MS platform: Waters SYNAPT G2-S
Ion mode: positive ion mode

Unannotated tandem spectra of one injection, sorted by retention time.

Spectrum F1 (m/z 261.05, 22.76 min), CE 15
• 202.97|100
• 182.99|88
• 133.09|85
• 210.07|62
• 122.07|51
• 162.01|50
• 156.96|49
• 138.95|47
• 140.96|46
• 122.95|44

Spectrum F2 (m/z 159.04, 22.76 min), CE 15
• 117.00|100
• 87.03|70
• 62.99|32
• 133.10|27
• 78.98|26
• 129.23|22
• 88.03|22
• 131.01|21
• 115.02|19
• 87.01|18

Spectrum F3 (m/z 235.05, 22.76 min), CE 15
• 235.06|100
• 156.96|73
• 122.95|66
• 138.95|52
• 64.44|44
• 138.60|37
• 85.08|30
• 194.97|27
• 136.09|25
• 111.09|19

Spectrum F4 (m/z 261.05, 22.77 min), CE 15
• 54.33|100
• 122.96|33
• 171.02|28
• 190.97|21
• 138.07|21
• 219.01|20
• 139.09|19
• 138.95|19
• 160.10|19
• 162.99|18

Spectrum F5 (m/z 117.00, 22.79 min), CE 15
• 60.94|100
• 65.63|74
• 53.22|73
• 87.54|70
• 100.90|61
• 82.24|56
• 95.05|56
• 73.91|54
• 98.94|50
• 104.43|49

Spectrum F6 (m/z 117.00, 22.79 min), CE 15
• 51.17|100
• 113.23|16
• 75.30|14
• 58.05|8

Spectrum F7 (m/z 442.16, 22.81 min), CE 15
• 159.04|100
• 321.83|74
• 413.50|62
• 88.96|61
• 308.66|55
• 398.12|55
• 345.22|54
• 70.00|52
• 229.97|52
• 117.53|48

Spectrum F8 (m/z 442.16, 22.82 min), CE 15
• 159.04|100
• 135.01|35
• 382.92|23
• 150.50|22
• 177.05|21
• 160.04|18
• 78.98|18
• 358.95|18
• 418.39|18
• 260.98|16

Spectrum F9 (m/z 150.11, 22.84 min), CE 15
• 102.85|100
• 146.94|100
• 56.62|94
• 127.01|91
• 127.60|83
• 87.73|78
• 77.41|73
• 84.56|72
• 57.08|68
• 69.06|64

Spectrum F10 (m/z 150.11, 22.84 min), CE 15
• 66.34|100
• 141.87|40
• 127.19|31
• 114.09|26
• 118.59|24
• 80.90|17
• 51.58|16

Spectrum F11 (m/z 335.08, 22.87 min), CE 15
• 138.95|100
• 159.04|39
• 219.01|37
• 261.05|31
• 122.95|29
• 162.98|26
• 156.96|24
• 139.95|21
• 79.05|18
• 164.96|15

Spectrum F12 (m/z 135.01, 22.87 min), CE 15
• 66.63|100
• 51.77|62
• 113.11|56
• 84.89|48
• 78.98|46
• 69.49|44
• 60.55|39
• 62.99|32
• 55.29|22
• 63.98|21

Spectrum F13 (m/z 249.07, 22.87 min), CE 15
• 214.11|100
• 126.55|86
• 162.94|68
• 109.05|62
• 138.95|46
• 97.15|42
• 145.90|42
• 155.16|40
• 164.96|40
• 249.07|38

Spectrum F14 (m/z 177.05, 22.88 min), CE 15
• 159.04|100
• 81.12|99
• 135.01|88
• 51.79|82
• 123.02|56
• 93.56|41
• 119.02|40
• 101.00|37
• 160.05|37
• 78.98|32

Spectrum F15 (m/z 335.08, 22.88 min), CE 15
• 138.95|100
• 219.01|56
• 261.05|50
• 162.98|38
• 156.96|32
• 122.95|30
• 164.96|20
• 202.98|19
• 140.96|17
• 190.98|17

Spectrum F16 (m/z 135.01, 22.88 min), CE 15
• 56.30|100
• 52.58|48
• 52.55|34
• 70.08|7
• 132.50|5
• 119.93|5
• 121.09|5
• 134.69|4
• 56.33|4

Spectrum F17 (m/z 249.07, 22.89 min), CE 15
• 105.00|100
• 149.07|59
• 249.07|59
• 137.00|46
• 103.42|43
• 124.08|41
• 138.10|37
• 209.93|35
• 93.28|33
• 231.92|30

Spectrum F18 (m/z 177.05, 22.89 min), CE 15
• 86.99|100
• 103.02|58
• 135.01|55
• 131.01|49
• 78.98|47
• 114.01|42
• 169.99|36
• 117.02|36
• 120.01|29
• 159.05|26

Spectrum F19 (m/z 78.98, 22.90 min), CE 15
• 57.75|100
• 63.71|78
• 71.83|55
• 57.29|46
• 70.57|46
• 50.75|45
• 59.14|40
• 71.47|40
• 53.58|38
• 60.25|37

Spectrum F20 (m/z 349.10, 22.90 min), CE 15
• 201.00|100
• 189.00|84
• 164.96|70
• 162.98|67
• 219.01|58
• 261.05|56
• 138.95|53
• 81.07|42
• 176.96|41
• 159.04|40

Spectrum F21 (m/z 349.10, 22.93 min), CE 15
• 138.95|100
• 156.96|98
• 261.05|68
• 219.01|66
• 122.95|49
• 201.00|41
• 203.01|36
• 162.98|32
• 174.98|31
• 216.08|28

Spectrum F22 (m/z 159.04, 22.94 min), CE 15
• 85.35|100
• 82.31|83
• 117.00|72
• 111.02|70
• 57.26|61
• 148.55|57
• 113.00|51
• 64.73|50
• 71.71|46
• 96.44|45

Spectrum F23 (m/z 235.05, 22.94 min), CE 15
• 138.95|100
• 138.95|49
• 156.96|41
• 235.05|41
• 203.25|33
• 104.94|31
• 172.76|27
• 195.98|26
• 179.13|26
• 78.08|23

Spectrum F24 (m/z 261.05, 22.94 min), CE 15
• 71.76|100
• 62.44|14
• 255.56|6
• 122.95|6
• 160.04|6
• 172.95|5
• 126.95|5
• 71.79|5
• 104.95|3
• 219.01|3

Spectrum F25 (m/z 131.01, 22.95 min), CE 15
• 92.39|100
• 60.06|15
• 86.99|10
• 128.65|10

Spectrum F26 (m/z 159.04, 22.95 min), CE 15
• 66.70|100
• 117.00|26
• 123.08|18
• 83.84|17
• 78.98|15
• 87.03|8
• 143.07|8
• 105.93|7
• 144.07|6
• 101.00|6

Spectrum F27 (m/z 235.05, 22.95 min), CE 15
• 164.96|100
• 138.95|85
• 164.11|84
• 107.07|73
• 174.13|73
• 166.09|62
• 115.02|54
• 159.04|50
• 78.99|43
• 105.07|41

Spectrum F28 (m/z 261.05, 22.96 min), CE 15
• 76.62|100
• 76.80|67
• 50.33|58
• 156.96|45
• 192.08|42
• 140.97|41
• 138.95|35
• 216.17|34
• 123.95|31
• 203.07|30

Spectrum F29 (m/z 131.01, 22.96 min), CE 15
• 107.02|100
• 104.99|97
• 62.99|53

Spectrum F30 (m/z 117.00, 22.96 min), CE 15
• 101.19|100
• 88.68|94
• 104.95|93
• 61.91|83
• 64.43|83
• 93.17|83
• 64.78|82
• 81.19|78
• 109.71|75
• 75.64|74

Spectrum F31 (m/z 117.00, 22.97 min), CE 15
• 72.77|100
• 79.90|70
• 103.33|42
• 87.96|18

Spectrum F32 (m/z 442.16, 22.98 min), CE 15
• 159.04|100
• 79.33|72
• 266.92|63
• 73.32|53
• 66.00|51
• 135.01|51
• 145.06|49
• 123.35|47
• 71.15|46
• 247.15|45

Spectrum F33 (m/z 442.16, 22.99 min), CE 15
• 159.04|100
• 318.98|74
• 391.04|66
• 99.06|63
• 183.01|59
• 160.04|53
• 117.00|50
• 78.98|48
• 112.57|46
• 141.17|45

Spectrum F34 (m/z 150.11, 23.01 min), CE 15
• 61.38|100
• 104.37|91
• 114.36|86
• 118.45|86
• 67.99|79
• 103.72|71
• 92.24|70
• 108.32|68
• 51.28|65
• 123.07|57

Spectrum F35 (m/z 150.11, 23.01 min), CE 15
• 51.55|100
• 150.11|51
• 125.75|27
• 75.41|17

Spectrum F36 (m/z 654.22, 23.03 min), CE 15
• 114.55|100
• 649.48|98
• 226.36|91
• 371.26|89
• 300.73|80
• 600.93|78
• 123.36|76
• 110.75|70
• 70.21|69
• 72.38|68

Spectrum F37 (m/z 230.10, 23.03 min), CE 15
• 60.22|100
• 147.45|52
• 209.12|44
• 138.02|42
• 66.63|41
• 131.01|33
• 189.11|31
• 159.04|30
• 129.12|28
• 177.11|28

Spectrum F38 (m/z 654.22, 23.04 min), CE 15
• 73.40|100
• 77.48|64
• 159.04|43
• 133.42|42
• 177.05|27
• 245.19|22
• 286.25|19
• 160.05|15
• 133.15|15
• 444.61|14

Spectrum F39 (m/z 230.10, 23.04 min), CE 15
• 52.80|100
• 137.01|43
• 159.04|35
• 131.01|33
• 129.03|26
• 191.27|23
• 138.10|21
• 178.97|21
• 107.06|20
• 135.00|16

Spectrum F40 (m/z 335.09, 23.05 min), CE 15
• 138.95|100
• 261.05|58
• 219.01|57
• 164.96|26
• 190.98|25
• 122.95|19
• 201.00|18
• 148.97|17
• 159.04|14
• 78.98|14

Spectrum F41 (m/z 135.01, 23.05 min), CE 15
• 101.21|100
• 70.61|88
• 98.76|32
• 78.98|29
• 135.01|21
• 101.80|15
• 73.23|12
• 71.74|12
• 80.63|11
• 119.77|11

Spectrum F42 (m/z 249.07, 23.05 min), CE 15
• 62.90|100
• 100.69|73
• 63.07|61
• 228.64|51
• 165.08|37
• 64.32|30
• 114.87|27
• 204.13|25
• 202.97|22
• 127.03|20

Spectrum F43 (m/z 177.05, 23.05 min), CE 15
• 117.00|100
• 78.98|46
• 80.98|38
• 103.02|36
• 124.43|34
• 131.02|31
• 159.04|26
• 50.18|26
• 79.98|23
• 85.01|21

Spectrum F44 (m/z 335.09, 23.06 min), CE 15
• 138.95|100
• 122.95|38
• 219.01|34
• 261.05|27
• 164.96|24
• 156.96|20
• 190.98|18
• 162.98|15
• 159.04|11
• 202.98|10

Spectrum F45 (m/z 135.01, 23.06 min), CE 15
• 67.19|100
• 67.34|39
• 50.48|30
• 82.05|18
• 111.24|15
• 135.01|15
• 55.94|12
• 86.92|10
• 78.98|10

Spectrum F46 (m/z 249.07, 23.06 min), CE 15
• 178.10|100
• 139.11|95
• 249.07|81
• 119.08|79
• 191.03|79
• 222.14|79
• 136.57|60
• 214.07|60
• 222.10|56
• 120.07|53

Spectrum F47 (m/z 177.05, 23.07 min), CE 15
• 129.03|100
• 159.04|77
• 105.00|59
• 136.01|57
• 78.99|44
• 131.01|42
• 160.04|42
• 97.07|33
• 111.09|30
• 117.00|26

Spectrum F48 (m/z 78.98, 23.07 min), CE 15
• 64.90|100
• 61.06|91
• 64.14|91
• 52.77|83
• 57.35|81
• 78.95|75
• 51.88|73
• 54.13|64
• 66.94|62
• 59.02|58

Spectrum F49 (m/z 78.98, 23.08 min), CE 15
• 56.95|100
• 66.12|100

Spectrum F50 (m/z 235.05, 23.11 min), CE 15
• 235.05|100
• 207.15|86
• 155.46|57
• 167.94|52
• 218.19|52
• 156.96|48
• 210.24|40
• 138.95|37
• 138.95|37
• 104.01|29

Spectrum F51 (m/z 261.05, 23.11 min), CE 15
• 164.96|100
• 179.98|80
• 138.95|60
• 57.10|56
• 59.63|44
• 58.08|39
• 219.01|36
• 261.19|34
• 136.97|34
• 56.93|33

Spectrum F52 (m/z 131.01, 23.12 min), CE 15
• 105.04|100
• 59.89|38
• 55.93|32

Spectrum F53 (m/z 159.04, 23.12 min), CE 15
• 60.66|100
• 103.02|41
• 131.05|24
• 123.02|22
• 87.02|17
• 83.20|16
• 115.02|14
• 85.01|13
• 117.00|11

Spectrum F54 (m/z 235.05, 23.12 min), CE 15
• 235.05|100
• 138.95|49
• 166.94|34
• 194.97|24
• 177.04|21
• 190.98|21
• 107.07|19
• 142.06|14
• 156.96|13
• 120.94|12

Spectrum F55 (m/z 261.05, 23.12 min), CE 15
• 189.00|100
• 78.99|80
• 138.95|72
• 123.03|43
• 79.05|40
• 218.68|31
• 255.08|31
• 146.95|23
• 204.03|23
• 107.06|22

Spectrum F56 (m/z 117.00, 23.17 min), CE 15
• 116.59|100

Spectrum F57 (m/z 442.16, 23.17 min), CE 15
• 159.04|100
• 58.49|59
• 63.13|58
• 169.39|56
• 79.71|53
• 148.96|51
• 54.64|43
• 230.97|42
• 148.49|41
• 290.33|41

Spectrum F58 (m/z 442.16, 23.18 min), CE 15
• 159.04|100
• 160.05|52
• 57.71|47
• 159.05|44
• 369.09|35
• 277.87|35
• 223.04|31
• 102.87|30
• 177.06|29
• 272.47|28

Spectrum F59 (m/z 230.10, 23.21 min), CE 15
• 187.06|100
• 222.75|88
• 65.98|86
• 94.01|84
• 97.12|78
• 103.02|67
• 96.69|61
• 56.34|55
• 131.01|55
• 155.73|51

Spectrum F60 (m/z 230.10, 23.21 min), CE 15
• 149.50|100
• 159.05|42
• 101.00|18
• 136.01|17
• 150.11|15
• 62.99|14
• 133.03|14
• 188.09|11
• 118.00|10
• 54.84|9
